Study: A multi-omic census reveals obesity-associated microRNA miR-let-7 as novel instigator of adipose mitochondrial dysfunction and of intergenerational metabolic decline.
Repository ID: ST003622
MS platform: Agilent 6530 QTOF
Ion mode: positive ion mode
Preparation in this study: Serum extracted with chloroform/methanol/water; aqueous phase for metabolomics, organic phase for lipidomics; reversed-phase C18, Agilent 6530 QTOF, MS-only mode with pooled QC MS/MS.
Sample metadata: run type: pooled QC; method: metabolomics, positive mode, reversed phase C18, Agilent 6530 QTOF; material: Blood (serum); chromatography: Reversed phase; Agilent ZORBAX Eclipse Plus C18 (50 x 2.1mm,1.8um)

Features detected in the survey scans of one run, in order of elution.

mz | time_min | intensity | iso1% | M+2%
234.895 | 0.88 | 3.0e3 | - | -
536.800 | 0.88 | 2.8e3 | - | -
344.866 | 0.88 | 2.8e3 | - | -
538.800 | 0.88 | 2.4e3 | - | -
200.041 | 0.88 | 2.1e3 | - | -
286.910 | 0.88 | 1.9e3 | - | -
526.773 | 0.88 | 1.3e3 | - | -
150.931 | 0.88 | 1.2e3 | - | -
402.825 | 0.88 | 3.0e3 | - | -
276.879 | 0.88 | 2.9e3 | - | -
334.837 | 0.88 | 2.8e3 | - | -
460.784 | 0.88 | 2.2e3 | - | -
458.786 | 0.88 | 1.8e3 | - | -
646.685 | 0.88 | 1.3e3 | - | -
588.726 | 0.88 | 1.2e3 | - | -
462.785 | 0.88 | 1.2e3 | - | -
584.724 | 0.88 | 1.1e3 | - | -
268.850 | 0.88 | 9.1e2 | - | -
343.023 | 0.88 | 8.9e2 | - | -
350.814 | 0.88 | 8.8e2 | - | -
536.719 | 0.88 | 8.0e2 | - | -
120.003 | 0.88 | 6.6e2 | - | -
392.797 | 0.89 | 2.9e3 | - | -
264.854 | 0.89 | 2.8e3 | - | -
450.754 | 0.89 | 2.5e3 | - | -
140.903 | 0.89 | 2.4e3 | - | -
390.798 | 0.89 | 2.3e3 | - | -
448.756 | 0.89 | 1.5e3 | - | -
452.753 | 0.89 | 1.3e3 | - | -
520.740 | 0.89 | 1.1e3 | - | -
830.583 | 0.89 | 8.1e2 | - | -
279.129 | 0.89 | 7.3e2 | - | -
342.781 | 0.89 | 6.7e2 | - | -
189.161 | 0.89 | 2.6e3 | 22 | -
324.808 | 0.89 | 2.5e3 | - | -
382.767 | 0.89 | 2.1e3 | - | -
508.709 | 0.89 | 2.0e3 | - | -
440.725 | 0.89 | 1.5e3 | - | -
634.659 | 0.89 | 1.1e3 | - | -
498.682 | 0.89 | 9.2e2 | - | -
878.522 | 0.89 | 5.9e2 | - | -
510.711 | 0.90 | 1.2e3 | - | -
524.690 | 0.90 | 7.3e2 | - | -
762.597 | 0.90 | 7.1e2 | - | -
594.670 | 0.90 | 6.3e2 | - | -
232.898 | 0.90 | 2.3e3 | - | -
152.068 | 0.90 | 2.2e3 | - | -
112.896 | 0.90 | 1.6e3 | - | -
213.074 | 0.90 | 1.1e3 | - | -
466.730 | 0.90 | 9.1e2 | - | -
500.680 | 0.91 | 8.1e2 | - | -
207.013 | 0.92 | 1.3e3 | - | -
134.019 | 0.92 | 1.2e3 | - | -
249.000 | 0.92 | 1.3e3 | - | -
114.894 | 0.92 | 8.1e2 | - | -
514.666 | 0.92 | 6.9e2 | - | -
88.076 | 0.93 | 2.5e3 | - | -
200.860 | 0.93 | 1.8e3 | - | -
272.795 | 0.93 | 1.5e3 | - | -
164.028 | 0.93 | 1.5e3 | - | -
510.812 | 0.93 | 1.4e3 | - | -
846.588 | 0.93 | 1.4e3 | - | -
227.948 | 0.93 | 1.2e3 | - | -
504.631 | 0.93 | 1.2e3 | - | -
60.081 | 0.93 | 1.1e3 | - | -
550.608 | 0.93 | 1.1e3 | - | -
562.588 | 0.93 | 1.0e3 | - | -
343.863 | 0.93 | 9.5e2 | - | -
274.793 | 0.93 | 9.1e2 | - | -
508.622 | 0.93 | 8.9e2 | - | -
800.414 | 0.93 | 8.3e2 | - | -
614.745 | 0.93 | 8.2e2 | - | -
366.914 | 0.93 | 8.0e2 | - | -
780.448 | 0.93 | 7.6e2 | - | -
332.750 | 0.93 | 7.4e2 | - | -
608.568 | 0.93 | 6.5e2 | - | -
482.831 | 0.93 | 6.4e2 | - | -
150.011 | 0.93 | 6.0e2 | - | -
105.196 | 0.93 | 6.0e2 | - | -
401.821 | 0.93 | 5.8e2 | - | -
263.009 | 0.93 | 2.9e3 | - | -
496.840 | 0.93 | 2.8e3 | - | -
492.846 | 0.93 | 2.8e3 | - | -
372.738 | 0.93 | 2.6e3 | - | -
430.697 | 0.93 | 2.6e3 | - | -
314.779 | 0.93 | 2.4e3 | - | -
258.819 | 0.93 | 2.4e3 | - | -
432.693 | 0.93 | 2.3e3 | - | -
374.735 | 0.93 | 2.2e3 | - | -
152.034 | 0.93 | 2.0e3 | - | -
370.738 | 0.93 | 1.8e3 | - | -
151.048 | 0.93 | 1.7e3 | - | -
312.781 | 0.93 | 1.6e3 | - | -
488.654 | 0.93 | 1.5e3 | - | -
490.652 | 0.93 | 1.4e3 | - | -
316.777 | 0.93 | 1.4e3 | - | -
84.045 | 0.93 | 1.4e3 | - | -
285.903 | 0.93 | 1.3e3 | - | -
548.610 | 0.93 | 1.3e3 | - | -
265.112 | 0.93 | 1.2e3 | - | -
330.753 | 0.93 | 1.2e3 | - | -
610.765 | 0.93 | 1.2e3 | - | -
408.009 | 0.93 | 1.2e3 | - | -
546.614 | 0.93 | 1.1e3 | - | -
376.734 | 0.93 | 1.1e3 | - | -
178.062 | 0.93 | 1.1e3 | - | -
364.921 | 0.93 | 9.9e2 | - | -
434.694 | 0.93 | 9.7e2 | - | -
306.960 | 0.93 | 9.0e2 | - | -
904.543 | 0.93 | 9.0e2 | - | -
798.416 | 0.93 | 9.0e2 | - | -
394.898 | 0.93 | 8.9e2 | - | -
564.589 | 0.93 | 8.6e2 | - | -
788.628 | 0.93 | 8.6e2 | - | -
492.650 | 0.93 | 8.5e2 | - | -
906.534 | 0.93 | 8.3e2 | - | -
287.901 | 0.93 | 8.2e2 | - | -
461.779 | 0.93 | 8.1e2 | - | -
450.664 | 0.93 | 7.5e2 | - | -
328.754 | 0.93 | 7.2e2 | - | -
99.047 | 0.93 | 6.5e2 | - | -
85.030 | 0.94 | 2.9e3 | - | -
122.056 | 0.94 | 2.6e3 | - | -
102.055 | 0.94 | 2.6e3 | - | -
214.058 | 0.94 | 2.3e3 | - | -
163.061 | 0.94 | 2.2e3 | - | -
159.076 | 0.94 | 2.1e3 | - | -
97.029 | 0.94 | 1.7e3 | - | -
74.061 | 0.94 | 1.5e3 | - | -
98.983 | 0.94 | 1.4e3 | - | -
227.944 | 0.94 | 1.3e3 | - | -
388.713 | 0.94 | 1.2e3 | - | -
69.034 | 0.94 | 1.1e3 | - | -
668.720 | 0.94 | 1.1e3 | - | -
610.757 | 0.94 | 1.1e3 | - | -
428.698 | 0.94 | 1.1e3 | - | -
670.709 | 0.94 | 1.1e3 | - | -
350.050 | 0.94 | 1.0e3 | - | -
606.569 | 0.94 | 8.6e2 | - | -
550.802 | 0.94 | 8.5e2 | - | -
728.668 | 0.94 | 8.1e2 | - | -
403.818 | 0.94 | 7.6e2 | - | -
331.114 | 0.94 | 7.0e2 | - | -
216.833 | 0.94 | 6.3e2 | - | -
328.760 | 0.94 | 6.3e2 | - | -
229.945 | 0.94 | 5.9e2 | - | -
784.441 | 0.94 | 5.8e2 | - | -
448.668 | 0.94 | 1.4e3 | - | -
446.670 | 0.94 | 1.3e3 | - | -
158.041 | 0.94 | 1.1e3 | - | -
552.806 | 0.94 | 1.1e3 | - | -
167.070 | 0.94 | 8.7e2 | - | -
345.861 | 0.94 | 8.3e2 | - | -
157.046 | 0.94 | 8.3e2 | - | -
860.564 | 0.94 | 7.3e2 | - | -
566.582 | 0.94 | 6.9e2 | - | -
126.023 | 0.95 | 2.4e3 | - | -
365.107 | 0.95 | 1.1e3 | - | -
287.895 | 0.95 | 9.4e2 | - | -
392.901 | 0.95 | 8.5e2 | - | -
499.036 | 0.95 | 6.7e2 | - | -
137.070 | 0.95 | 2.4e3 | - | -
323.007 | 0.95 | 2.1e3 | - | -
380.932 | 0.95 | 2.0e3 | - | -
612.758 | 0.95 | 1.3e3 | - | -
125.022 | 0.95 | 1.1e3 | - | -
512.812 | 0.95 | 1.1e3 | - | -
434.884 | 0.95 | 7.4e2 | - | -
134.115 | 0.95 | 7.0e2 | - | -
622.540 | 0.95 | 6.8e2 | - | -
460.898 | 0.95 | 6.0e2 | - | -
924.516 | 0.95 | 5.8e2 | - | -
263.078 | 0.96 | 2.1e3 | - | -
76.076 | 0.96 | 1.5e3 | - | -
253.127 | 0.96 | 1.1e3 | - | -
231.145 | 0.96 | 9.7e2 | - | -
319.972 | 0.96 | 8.3e2 | - | -
778.455 | 0.96 | 6.2e2 | - | -
222.031 | 0.96 | 5.8e2 | - | -
157.096 | 0.97 | 1.9e3 | - | -
103.040 | 0.97 | 1.6e3 | - | -
214.840 | 0.97 | 1.0e3 | - | -
298.098 | 0.97 | 9.5e2 | - | -
334.943 | 0.97 | 9.2e2 | - | -
192.028 | 0.97 | 6.1e2 | - | -
90.056 | 0.97 | 2.9e3 | - | -
471.058 | 0.97 | 2.6e3 | - | -
276.121 | 0.97 | 2.5e3 | - | -
155.058 | 0.97 | 2.3e3 | - | -
200.069 | 0.97 | 2.1e3 | - | -
493.040 | 0.97 | 1.9e3 | - | -
214.836 | 0.97 | 1.4e3 | - | -
58.066 | 0.97 | 1.4e3 | - | -
165.094 | 0.97 | 1.3e3 | - | -
429.087 | 0.97 | 9.3e2 | - | -
235.166 | 0.97 | 9.2e2 | - | -
138.054 | 0.98 | 2.6e3 | - | -
357.248 | 0.98 | 8.9e2 | - | -
280.842 | 1.02 | 1.8e3 | - | -
271.041 | 1.02 | 1.8e3 | - | -
200.857 | 1.02 | 1.4e3 | - | -
180.897 | 1.02 | 1.4e3 | - | -
402.940 | 1.02 | 1.3e3 | - | -
344.984 | 1.02 | 1.1e3 | - | -
398.752 | 1.02 | 9.8e2 | - | -
518.862 | 1.02 | 5.9e2 | - | -
150.111 | 1.05 | 2.3e3 | - | -
206.894 | 1.05 | 2.1e3 | - | -
222.885 | 1.05 | 1.7e3 | - | -
64.082 | 1.05 | 1.4e3 | - | -
338.800 | 1.05 | 9.4e2 | - | -
104.992 | 1.05 | 9.0e2 | - | -
185.960 | 1.05 | 8.5e2 | - | -
328.996 | 1.05 | 7.1e2 | - | -
224.877 | 1.05 | 6.9e2 | - | -
224.123 | 1.05 | 6.6e2 | - | -
156.074 | 1.09 | 2.6e3 | - | -
222.881 | 1.09 | 1.4e3 | - | -
185.040 | 1.09 | 1.4e3 | - | -
88.075 | 1.09 | 1.3e3 | - | -
625.870 | 1.09 | 7.6e2 | - | -
212.104 | 1.10 | 2.8e3 | - | -
165.013 | 1.10 | 2.3e3 | - | -
148.093 | 1.10 | 2.1e3 | - | -
572.094 | 1.10 | 1.7e3 | - | -
717.118 | 1.10 | 1.1e3 | - | -
106.197 | 1.10 | 1.1e3 | - | -
527.978 | 1.11 | 6.1e2 | - | -
152.055 | 1.14 | 1.5e3 | - | -
215.016 | 1.14 | 1.4e3 | - | -
190.943 | 1.14 | 1.1e3 | - | -
588.088 | 1.14 | 1.0e3 | - | -
512.978 | 1.14 | 6.7e2 | - | -
194.968 | 1.15 | 2.3e3 | - | -
356.975 | 1.15 | 2.2e3 | - | -
381.035 | 1.15 | 2.2e3 | - | -
375.051 | 1.15 | 1.2e3 | - | -
506.001 | 1.15 | 7.9e2 | - | -
419.312 | 1.15 | 6.0e2 | - | -
263.073 | 1.16 | 2.1e3 | - | -
200.051 | 1.16 | 7.0e2 | - | -
186.085 | 1.18 | 2.7e3 | - | -
220.011 | 1.18 | 2.5e3 | - | -
55.055 | 1.18 | 2.2e3 | - | -
178.025 | 1.18 | 1.3e3 | - | -
207.984 | 1.18 | 7.6e2 | - | -
74.025 | 1.18 | 7.6e2 | - | -
342.112 | 1.18 | 6.3e2 | - | -
136.054 | 1.19 | 1.4e3 | - | -
206.965 | 1.19 | 1.3e3 | - | -
170.085 | 1.19 | 1.2e3 | - | -
319.157 | 1.19 | 7.9e2 | - | -
337.923 | 1.19 | 7.0e2 | - | -
156.163 | 1.19 | 2.9e3 | - | -
245.078 | 1.19 | 1.1e3 | - | -
716.112 | 1.19 | 6.8e2 | - | -
177.025 | 1.23 | 2.7e3 | - | -
90.055 | 1.23 | 2.5e3 | - | -
441.108 | 1.23 | 1.9e3 | - | -
224.129 | 1.23 | 1.3e3 | - | -
328.898 | 1.23 | 7.0e2 | - | -
86.097 | 1.26 | 2.4e3 | - | -
189.087 | 1.26 | 1.9e3 | - | -
106.170 | 1.26 | 9.9e2 | - | -
197.099 | 1.26 | 8.7e2 | - | -
336.111 | 1.26 | 1.3e3 | - | -
104.071 | 1.26 | 7.7e2 | - | -
227.041 | 1.27 | 8.9e2 | - | -
60.054 | 1.27 | 5.9e2 | - | -
140.031 | 1.27 | 2.6e3 | - | -
357.211 | 1.27 | 1.2e3 | - | -
219.976 | 1.27 | 1.2e3 | - | -
265.026 | 1.27 | 9.9e2 | - | -
261.014 | 1.27 | 9.7e2 | - | -
215.014 | 1.27 | 9.0e2 | - | -
173.037 | 1.27 | 7.8e2 | - | -
194.117 | 1.27 | 7.3e2 | - | -
100.039 | 1.27 | 6.8e2 | - | -
280.993 | 1.27 | 6.7e2 | - | -
158.963 | 1.28 | 2.3e3 | - | -
144.060 | 1.28 | 1.9e3 | - | -
130.006 | 1.28 | 1.2e3 | - | -
214.143 | 1.28 | 7.8e2 | - | -
342.078 | 1.28 | 7.6e2 | - | -
716.125 | 1.28 | 7.5e2 | - | -
385.091 | 1.28 | 7.4e2 | - | -
116.977 | 1.28 | 6.9e2 | - | -
165.013 | 1.28 | 2.9e3 | - | -
83.022 | 1.28 | 7.4e2 | - | -
220.119 | 1.29 | 1.7e3 | - | -
241.027 | 1.29 | 6.2e2 | - | -
270.958 | 1.30 | 2.9e3 | - | -
144.099 | 1.30 | 2.4e3 | - | -
355.032 | 1.30 | 7.0e2 | - | -
190.119 | 1.32 | 1.7e3 | - | -
944.993 | 1.32 | 9.8e2 | - | -
188.010 | 1.32 | 6.7e2 | - | -
106.049 | 1.34 | 2.8e3 | - | -
279.075 | 1.34 | 2.7e3 | - | -
150.978 | 1.34 | 1.1e3 | - | -
364.062 | 1.34 | 1.0e3 | - | -
133.926 | 1.34 | 7.5e2 | - | -
227.004 | 1.34 | 7.5e2 | - | -
98.985 | 1.36 | 2.9e3 | - | -
427.018 | 1.36 | 2.0e3 | - | -
120.066 | 1.36 | 1.7e3 | - | -
42.034 | 1.36 | 1.4e3 | - | -
136.507 | 1.40 | 1.4e3 | - | -
233.981 | 1.44 | 7.7e2 | - | -
355.075 | 1.45 | 2.8e3 | - | -
215.137 | 1.45 | 1.6e3 | - | -
295.059 | 1.45 | 6.2e2 | - | -
229.977 | 1.49 | 2.9e3 | - | -
959.964 | 1.53 | 1.7e3 | - | -
178.122 | 1.53 | 1.4e3 | - | -
265.023 | 1.53 | 1.1e3 | - | -
198.095 | 1.53 | 9.9e2 | - | -
176.030 | 1.53 | 8.0e2 | - | -
202.030 | 1.55 | 2.0e3 | - | -
206.047 | 1.55 | 1.5e3 | - | -
402.124 | 1.55 | 1.4e3 | - | -
389.108 | 1.55 | 1.1e3 | - | -
136.051 | 1.56 | 2.6e3 | - | -
162.530 | 1.56 | 2.4e3 | - | -
345.001 | 1.56 | 2.1e3 | - | -
329.027 | 1.56 | 1.9e3 | - | -
334.973 | 1.56 | 1.9e3 | - | -
126.015 | 1.56 | 1.7e3 | - | -
513.103 | 1.56 | 1.4e3 | - | -
160.127 | 1.56 | 1.2e3 | - | -
285.108 | 1.56 | 8.5e2 | - | -
97.028 | 1.56 | 7.7e2 | - | -
213.124 | 1.56 | 7.3e2 | - | -
104.064 | 1.56 | 6.2e2 | - | -
185.038 | 1.56 | 6.2e2 | - | -
174.034 | 1.57 | 2.1e3 | - | -
180.101 | 1.57 | 1.8e3 | - | -
366.119 | 1.57 | 1.0e3 | - | -
188.037 | 1.57 | 9.9e2 | - | -
150.983 | 1.57 | 6.5e2 | - | -
158.965 | 1.59 | 2.5e3 | - | -
105.054 | 1.59 | 1.7e3 | - | -
174.955 | 1.59 | 1.6e3 | - | -
172.060 | 1.59 | 1.2e3 | - | -
210.988 | 1.59 | 7.6e2 | - | -
326.122 | 1.59 | 1.2e3 | - | -
113.963 | 1.59 | 9.5e2 | - | -
242.155 | 1.59 | 8.5e2 | - | -
308.089 | 1.59 | 6.9e2 | - | -
243.082 | 1.59 | 5.9e2 | - | -
238.094 | 1.60 | 2.0e3 | - | -
144.034 | 1.60 | 1.4e3 | - | -
154.970 | 1.60 | 8.0e2 | - | -
304.135 | 1.61 | 2.0e3 | - | -
345.137 | 1.61 | 1.3e3 | - | -
186.074 | 1.61 | 1.2e3 | - | -
322.128 | 1.63 | 1.7e3 | - | -
173.072 | 1.63 | 7.6e2 | - | -
106.050 | 1.63 | 6.4e2 | - | -
226.047 | 1.63 | 2.5e3 | - | -
107.051 | 1.64 | 3.0e3 | - | -
282.007 | 1.64 | 2.4e3 | - | -
77.039 | 1.64 | 2.3e3 | - | -
95.049 | 1.64 | 2.3e3 | - | -
271.979 | 1.64 | 2.1e3 | - | -
175.121 | 1.64 | 1.2e3 | - | -
163.062 | 1.64 | 6.6e2 | - | -
353.135 | 1.68 | 2.8e3 | - | -
280.090 | 1.68 | 2.4e3 | - | -
151.038 | 1.68 | 8.6e2 | - | -
107.089 | 1.68 | 8.3e2 | - | -
185.983 | 1.68 | 6.5e2 | - | -
108.961 | 1.68 | 6.2e2 | - | -
117.056 | 1.68 | 6.1e2 | - | -
146.074 | 1.70 | 1.2e3 | - | -
139.964 | 1.70 | 9.4e2 | - | -
97.969 | 1.71 | 2.0e3 | - | -
116.977 | 1.71 | 1.5e3 | - | -
130.525 | 1.71 | 1.2e3 | - | -
109.076 | 1.71 | 1.2e3 | - | -
68.994 | 1.71 | 6.4e2 | - | -
81.521 | 1.71 | 2.9e3 | - | -
130.008 | 1.71 | 2.8e3 | - | -
263.077 | 1.71 | 2.3e3 | - | -
167.012 | 1.71 | 1.5e3 | - | -
122.964 | 1.71 | 1.4e3 | - | -
195.994 | 1.72 | 1.3e3 | - | -
130.084 | 1.72 | 1.3e3 | - | -
124.087 | 1.72 | 8.3e2 | - | -
171.068 | 1.72 | 6.9e2 | - | -
179.990 | 1.72 | 2.0e3 | - | -
694.137 | 1.72 | 1.3e3 | 46 | -
84.961 | 1.72 | 1.3e3 | - | -
103.038 | 1.72 | 1.1e3 | - | -
716.120 | 1.72 | 1.1e3 | 39 | -
120.068 | 1.72 | 9.0e2 | - | -
143.128 | 1.72 | 7.9e2 | - | -
280.994 | 1.72 | 7.0e2 | - | -
119.089 | 1.72 | 6.4e2 | - | -
193.930 | 1.72 | 6.1e2 | - | -
